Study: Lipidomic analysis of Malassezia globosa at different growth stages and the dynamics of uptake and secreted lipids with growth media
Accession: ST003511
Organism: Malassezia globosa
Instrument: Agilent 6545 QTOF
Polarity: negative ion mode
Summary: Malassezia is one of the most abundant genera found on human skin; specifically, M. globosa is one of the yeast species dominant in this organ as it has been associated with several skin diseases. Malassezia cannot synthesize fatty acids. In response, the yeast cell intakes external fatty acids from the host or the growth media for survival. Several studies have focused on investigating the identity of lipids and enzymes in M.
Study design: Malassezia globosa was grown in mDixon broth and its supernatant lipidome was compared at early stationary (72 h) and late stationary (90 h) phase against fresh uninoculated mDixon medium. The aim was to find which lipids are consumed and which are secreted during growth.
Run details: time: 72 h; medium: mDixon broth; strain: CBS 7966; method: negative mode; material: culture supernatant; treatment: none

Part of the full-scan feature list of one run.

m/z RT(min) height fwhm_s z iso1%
186.956 21.82 9.5e2 9 - -
825.630 21.83 1.3e3 19 - -
516.325 21.84 1.9e3 19 - -
371.067 21.84 1.3e3 4 - -
557.369 21.84 1.1e3 7 - -
175.004 21.84 1.7e3 6 - -
513.328 21.84 1.2e3 13 - -
531.318 21.85 2.2e3 27 - -
284.269 21.85 1.4e3 3 - -
193.011 21.85 9.8e2 3 - -
223.029 21.86 2.3e3 8 - -
824.632 21.86 1.0e3 22 - -
340.204 21.86 1.4e3 8 - -
428.307 21.86 9.7e2 4 - -
486.354 21.86 9.6e2 3 - -
462.314 21.88 1.4e3 10 - -
559.324 21.88 9.6e2 6 - -
235.023 21.90 1.2e3 3 - -
257.938 21.90 1.1e3 7 - -
501.307 21.90 9.6e2 20 - -
203.015 21.91 1.4e3 8 - -
413.310 21.94 1.1e3 9 - -
139.007 21.94 1.8e3 2 - -
533.318 21.94 9.7e2 2 - -
530.321 21.95 1.8e3 17 - -
443.320 21.95 1.0e3 7 - -
201.021 21.96 9.3e2 3 - -
157.013 21.97 1.4e3 12 - -
147.009 21.98 1.7e3 4 - -
532.319 21.99 9.7e2 28 - -
783.564 22.01 9.7e2 17 - -
471.335 22.04 1.0e3 2 - -
453.291 22.04 1.7e3 7 - -
413.309 22.05 1.9e3 8 - -
418.325 22.05 1.8e3 8 - -
205.052 22.05 1.4e3 4 - -
185.010 22.05 9.4e2 5 - -
460.320 22.05 2.3e3 3 - -
261.004 22.05 1.3e3 10 - -
444.321 22.05 1.3e3 8 - -
399.294 22.05 1.2e3 5 - -
813.601 22.05 1.2e3 10 - -
412.312 22.05 1.1e3 5 - -
297.245 22.05 1.0e3 5 - -
201.056 22.05 9.7e2 6 - -
509.318 22.06 1.8e3 5 - -
529.464 22.06 1.3e3 4 - -
272.984 22.06 1.2e3 3 - -
1527.355 22.06 1.2e3 5 - -
202.999 22.06 1.1e3 8 - -
144.052 22.06 1.1e3 11 - -
232.012 22.06 2.4e3 7 - -
472.316 22.06 2.0e3 9 - -
415.324 22.06 1.8e3 6 - -
224.030 22.06 1.5e3 3 - -
157.015 22.06 1.3e3 3 - -
313.218 22.06 1.2e3 7 - -
314.079 22.06 1.1e3 4 - -
1454.336 22.06 1.0e3 4 - -
566.382 22.07 2.4e3 5 - -
186.007 22.07 2.4e3 10 - -
297.048 22.07 2.3e3 5 - -
1528.354 22.07 2.1e3 5 1 104
113.003 22.07 2.0e3 7 - -
415.308 22.07 1.8e3 8 - -
487.362 22.07 1.5e3 6 - -
289.057 22.07 1.0e3 4 - -
399.312 22.07 1.7e3 6 - -
371.067 22.07 1.6e3 5 - -
128.998 22.07 1.5e3 4 - -
607.460 22.07 1.2e3 3 1 55
115.002 22.08 2.2e3 5 - -
452.296 22.08 2.0e3 6 - -
202.019 22.08 1.3e3 2 - -
260.008 22.08 1.3e3 7 - -
419.321 22.08 1.1e3 4 - -
1532.352 22.08 9.9e2 5 - -
369.304 22.08 9.5e2 3 - -
446.320 22.09 2.1e3 6 - -
527.449 22.09 2.1e3 7 - -
415.317 22.09 2.0e3 12 - -
145.049 22.09 1.9e3 9 - -
275.057 22.09 1.9e3 6 - -
191.000 22.09 1.8e3 6 - -
500.365 22.09 1.5e3 7 - -
567.379 22.09 1.4e3 5 1 32
104.021 22.09 1.3e3 7 - -
431.301 22.09 1.2e3 7 - -
713.622 22.09 1.2e3 7 - -
414.311 22.09 1.0e3 7 - -
161.004 22.09 1.0e3 4 - -
274.060 22.09 1.2e3 8 - -
593.131 22.09 1.1e3 3 - -
173.060 22.10 1.3e3 6 - -
114.005 22.10 1.3e3 6 - -
502.365 22.10 1.3e3 5 - -
528.453 22.11 1.2e3 6 - -
769.622 22.11 1.2e3 9 - -
461.330 22.12 1.9e3 9 - -
247.062 22.12 1.2e3 6 - -
309.175 22.15 1.2e3 3 - -
157.011 22.17 1.6e3 5 - -
559.327 22.17 1.0e3 3 - -
128.999 22.17 1.5e3 7 - -
1056.225 22.17 9.7e2 3 2 86
240.061 22.19 1.0e3 2 - -
1909.448 22.19 1.1e3 4 1 86
177.002 22.26 9.2e2 2 - -
207.011 22.27 1.5e3 2 - -
116.929 22.27 1.5e3 4 - -
490.310 22.28 1.1e3 2 - -
248.972 22.28 1.0e3 10 - -
157.015 22.28 9.5e2 5 - -
543.318 22.29 1.4e3 7 - -
559.312 22.30 1.0e3 3 - -
559.327 22.30 9.6e2 7 - -
709.651 22.32 1.0e3 2 - -
461.330 22.32 1.0e3 11 - -
490.315 22.32 9.7e2 13 - -
161.005 22.34 9.7e2 16 - -
174.007 22.35 1.4e3 7 - -
532.325 22.36 9.9e2 4 - -
162.007 22.36 9.2e2 9 - -
982.992 22.37 1.3e3 4 - -
532.319 22.40 1.2e3 7 - -
1715.369 22.40 1.5e3 7 1 152
371.067 22.40 1.3e3 7 - -
1601.374 22.41 2.0e3 5 1 154
297.048 22.41 1.9e3 5 - -
1028.873 22.42 9.3e2 15 - -
754.623 22.44 9.6e2 1 - -
284.268 22.45 9.5e2 26 - -
218.031 22.46 9.9e2 16 - -
257.937 22.47 9.3e2 11 - -
248.961 22.47 9.2e2 14 - -
501.308 22.48 1.1e3 21 1 38
516.324 22.50 1.8e3 31 - -
162.007 22.50 9.8e2 10 - -
415.317 22.52 2.0e3 8 - -
163.003 22.52 1.0e3 9 - -
133.010 22.53 1.6e3 8 - -
825.630 22.53 1.1e3 20 - -
559.325 22.53 1.1e3 9 - -
157.012 22.54 1.4e3 15 - -
190.019 22.54 1.3e3 7 - -
490.318 22.56 1.2e3 10 - -
335.013 22.56 1.1e3 7 - -
102.005 22.56 1.3e3 2 - -
462.314 22.57 1.2e3 19 - -
118.996 22.57 1.2e3 6 - -
755.625 22.58 2.0e3 15 - -
415.309 22.58 1.6e3 5 - -
503.322 22.59 9.3e2 14 - -
531.318 22.60 2.1e3 13 - -
157.013 22.60 1.3e3 7 - -
1027.866 22.60 1.0e3 4 - -
109.041 22.60 9.5e2 2 - -
146.012 22.61 1.1e3 3 - -
415.323 22.62 9.8e2 3 - -
255.234 22.62 9.6e2 14 - -
139.007 22.62 1.5e3 3 - -
133.923 22.62 9.8e2 1 - -
558.317 22.63 1.1e3 7 - -
1982.470 22.66 9.9e2 4 1 91
418.326 22.67 1.8e3 10 - -
201.055 22.67 1.3e3 11 - -
399.293 22.67 1.1e3 6 - -
453.290 22.68 2.1e3 10 - -
205.052 22.68 1.6e3 2 - -
173.061 22.68 1.0e3 10 - -
232.013 22.68 2.0e3 11 - -
1602.376 22.68 1.6e3 6 - -
755.533 22.68 1.1e3 17 - -
530.467 22.69 1.5e3 2 - -
272.984 22.69 1.2e3 12 - -
246.065 22.69 9.4e2 2 - -
191.001 22.70 2.4e3 6 - -
113.003 22.70 2.3e3 1 - -
474.316 22.70 2.3e3 15 - -
115.002 22.70 2.2e3 12 - -
261.004 22.70 1.8e3 11 - -
502.365 22.70 1.7e3 6 1 34
313.218 22.70 1.7e3 7 - -
104.021 22.70 1.6e3 5 - -
314.080 22.70 1.2e3 5 - -
234.008 22.70 1.1e3 3 - -
305.048 22.70 1.1e3 14 - -
1530.355 22.70 1.0e3 7 1 70
454.292 22.70 9.9e2 7 - -
444.322 22.70 1.5e3 11 - -
607.460 22.70 1.4e3 7 - -
149.009 22.70 1.3e3 7 - -
165.001 22.70 1.1e3 9 - -
430.303 22.70 9.9e2 9 - -
372.068 22.70 9.4e2 7 - -
240.060 22.71 1.6e3 7 - -
114.005 22.71 1.6e3 4 - -
528.452 22.71 1.4e3 5 - -
203.000 22.71 1.4e3 9 - -
1176.781 22.71 1.3e3 7 1 51
224.029 22.71 1.3e3 4 - -
304.051 22.71 1.2e3 10 - -
128.002 22.71 1.0e3 10 - -
202.002 22.71 1.0e3 8 - -
1603.375 22.71 2.3e3 7 1 87
509.318 22.71 2.2e3 7 - -
415.316 22.71 1.8e3 6 - -
275.056 22.71 1.5e3 9 - -
431.300 22.71 1.4e3 7 - -
1820.437 22.71 1.2e3 4 1 115
462.332 22.71 1.1e3 6 - -
319.100 22.71 1.0e3 2 - -
1528.355 22.71 9.8e2 6 1 102
265.052 22.72 1.8e3 2 - -
371.067 22.72 1.7e3 6 - -
274.060 22.72 1.3e3 9 - -
412.313 22.72 1.2e3 9 - -
289.058 22.72 1.1e3 6 - -
346.178 22.72 1.0e3 6 - -
207.011 22.72 9.5e2 5 - -
413.309 22.72 2.4e3 10 - -
128.999 22.72 1.5e3 17 - -
713.623 22.72 1.5e3 7 - -
764.602 22.72 1.1e3 7 - -
1027.870 22.72 1.1e3 10 - -
203.017 22.72 1.1e3 10 - -
236.106 22.72 9.8e2 4 - -
543.443 22.72 9.6e2 5 - -
399.312 22.73 1.5e3 10 - -
1601.374 22.73 1.4e3 6 - -
299.045 22.73 9.5e2 5 - -
186.007 22.73 2.4e3 8 - -
527.449 22.73 2.2e3 9 - -
132.868 22.73 1.4e3 12 - -
247.062 22.73 1.2e3 9 - -
260.008 22.73 1.2e3 9 - -
414.312 22.75 1.2e3 10 - -
415.308 22.75 2.1e3 11 - -
177.001 22.75 9.8e2 6 - -
461.329 22.76 2.0e3 9 - -
134.894 22.76 1.8e3 15 - -
995.880 22.76 1.4e3 8 1 65
144.052 22.76 1.4e3 11 - -
132.013 22.76 1.3e3 2 - -
297.243 22.76 9.7e2 4 - -
416.325 22.77 2.3e3 10 - -
460.334 22.77 1.2e3 10 - -
471.333 22.77 1.0e3 9 - -
472.316 22.77 2.2e3 15 - -
157.014 22.77 1.2e3 9 - -
557.370 22.78 1.0e3 9 - -
129.021 22.79 1.2e3 4 - -
558.318 22.80 9.5e2 2 - -
248.971 22.80 9.4e2 5 - -
769.624 22.80 1.2e3 7 - -
134.865 22.81 1.3e3 9 - -
721.456 22.81 1.0e3 10 - -
504.300 22.81 9.6e2 4 - -
157.011 22.87 1.1e3 9 - -
573.310 22.88 9.8e2 28 - -
490.318 22.88 1.1e3 10 - -
163.003 22.89 1.1e3 3 - -
157.015 22.91 1.1e3 6 - -
542.320 22.91 1.2e3 7 - -
297.048 22.92 1.7e3 5 - -
118.996 22.93 9.7e2 13 - -
218.031 22.94 9.6e2 19 - -
1675.392 22.95 1.8e3 5 1 162
543.317 22.95 1.2e3 20 - -
248.971 22.95 9.4e2 6 - -
1789.389 22.96 1.4e3 6 1 134
371.067 22.96 1.3e3 5 - -
129.003 22.96 1.3e3 3 - -
265.149 22.96 1.3e3 4 - -
559.322 22.96 9.5e2 2 - -
1794.380 22.97 9.4e2 5 - -
175.874 22.97 9.4e2 12 - -
174.955 22.99 9.3e2 4 - -
415.322 23.00 1.3e3 3 - -
337.207 23.00 1.9e3 18 - -
501.307 23.00 1.5e3 3 - -
340.205 23.00 1.0e3 3 - -
783.565 23.01 9.6e2 7 - -
218.928 23.01 1.1e3 7 - -
517.321 23.02 1.4e3 16 - -
190.019 23.03 1.3e3 7 - -
157.015 23.03 1.1e3 7 - -
118.001 23.03 9.6e2 6 - -
513.329 23.06 1.0e3 29 - -
104.021 23.09 1.1e3 3 - -
747.618 23.09 1.0e3 17 - -
516.324 23.11 2.2e3 12 - -
490.315 23.11 1.3e3 10 - -
163.003 23.11 9.8e2 11 - -
177.002 23.13 1.1e3 5 - -
128.999 23.13 1.4e3 13 - -
297.154 23.14 9.3e2 7 - -
559.317 23.15 9.4e2 3 - -
156.014 23.17 1.1e3 6 - -
532.320 23.17 9.6e2 12 - -
530.320 23.18 1.7e3 12 - -
825.630 23.18 1.1e3 16 1 72
297.155 23.18 1.0e3 9 - -
164.984 23.18 1.0e3 3 - -
1028.872 23.18 9.2e2 10 - -
335.013 23.19 1.0e3 8 - -
531.318 23.20 2.0e3 24 - -
415.320 23.20 1.5e3 3 - -
557.369 23.21 1.2e3 8 - -
102.005 23.24 1.2e3 8 - -
157.012 23.24 1.2e3 8 - -
415.322 23.24 2.4e3 2 - -
414.329 23.24 1.0e3 5 - -
104.021 23.25 1.7e3 7 - -
414.311 23.25 1.7e3 2 - -
769.625 23.25 1.3e3 5 - -
161.004 23.25 1.2e3 9 - -
284.269 23.25 9.8e2 5 - -
400.315 23.25 9.6e2 4 - -
115.002 23.26 2.4e3 6 - -
452.296 23.26 2.3e3 10 - -
461.329 23.26 2.0e3 12 - -
415.315 23.26 2.0e3 16 - -
204.017 23.27 1.5e3 8 - -
203.000 23.27 1.4e3 8 - -
448.317 23.27 1.3e3 6 - -
454.292 23.27 1.1e3 10 - -
224.030 23.27 1.0e3 4 - -
371.067 23.27 1.8e3 6 - -
607.460 23.27 1.4e3 6 - -
1675.392 23.27 1.3e3 7 - -
714.626 23.27 1.1e3 5 - -
165.001 23.27 1.1e3 8 - -
149.008 23.27 1.1e3 5 - -
313.079 23.28 2.3e3 8 - -
289.058 23.28 1.8e3 4 - -
764.602 23.28 1.6e3 7 1 35
412.312 23.28 1.5e3 8 - -
260.008 23.28 1.3e3 8 - -
318.103 23.28 1.2e3 3 - -
399.294 23.28 1.2e3 8 - -
1680.392 23.28 1.0e3 7 - -
487.362 23.28 2.1e3 11 1 45
305.048 23.28 1.6e3 7 - -
261.004 23.28 1.6e3 10 - -
200.060 23.28 1.2e3 3 - -
129.020 23.28 1.2e3 4 - -
172.064 23.28 1.0e3 5 - -
144.052 23.29 2.3e3 5 - -
500.365 23.29 2.2e3 8 - -
186.007 23.29 2.0e3 10 - -
1676.394 23.29 2.0e3 7 - -
275.056 23.29 1.9e3 7 - -
265.052 23.29 1.6e3 9 - -
431.301 23.29 1.6e3 8 - -
502.364 23.29 1.5e3 7 - -
567.382 23.29 1.4e3 6 1 34
147.009 23.29 1.3e3 6 - -
217.053 23.29 1.3e3 7 - -
1604.372 23.29 1.0e3 8 1 85
114.005 23.29 1.8e3 5 - -
713.622 23.29 1.4e3 7 - -
203.016 23.29 1.2e3 9 - -
264.056 23.29 1.2e3 5 - -
201.055 23.29 1.2e3 6 - -
557.349 23.29 1.1e3 5 - -
173.061 23.29 1.1e3 6 - -
1602.373 23.29 1.1e3 3 - -
319.100 23.30 1.2e3 4 - -
510.320 23.30 1.2e3 4 - -
241.058 23.30 1.1e3 6 - -
543.444 23.30 9.2e2 2 - -
566.383 23.31 2.5e3 8 - -
399.312 23.31 1.9e3 10 - -
304.052 23.31 1.6e3 7 - -
313.218 23.31 1.5e3 8 - -
444.321 23.31 1.4e3 14 - -
277.054 23.31 1.2e3 6 - -
813.601 23.31 1.2e3 7 - -
146.991 23.31 1.1e3 4 - -
272.984 23.31 1.1e3 4 - -
1677.393 23.31 2.1e3 7 1 89
509.318 23.31 2.1e3 8 - -
527.449 23.31 2.0e3 10 1 53
240.061 23.31 1.3e3 6 - -
104.000 23.31 1.2e3 3 - -
299.203 23.31 1.1e3 8 - -
205.053 23.32 2.2e3 2 - -
418.326 23.32 2.2e3 10 - -
247.061 23.32 1.6e3 6 - -
255.234 23.32 9.8e2 7 - -
413.309 23.32 2.0e3 10 - -
274.060 23.32 1.6e3 7 - -
416.325 23.33 2.3e3 13 - -
429.303 23.33 1.6e3 13 - -
415.308 23.34 2.3e3 9 - -
294.182 23.34 9.9e2 9 - -
231.015 23.34 1.0e3 4 - -
428.307 23.34 9.5e2 14 - -
415.324 23.35 1.7e3 9 - -
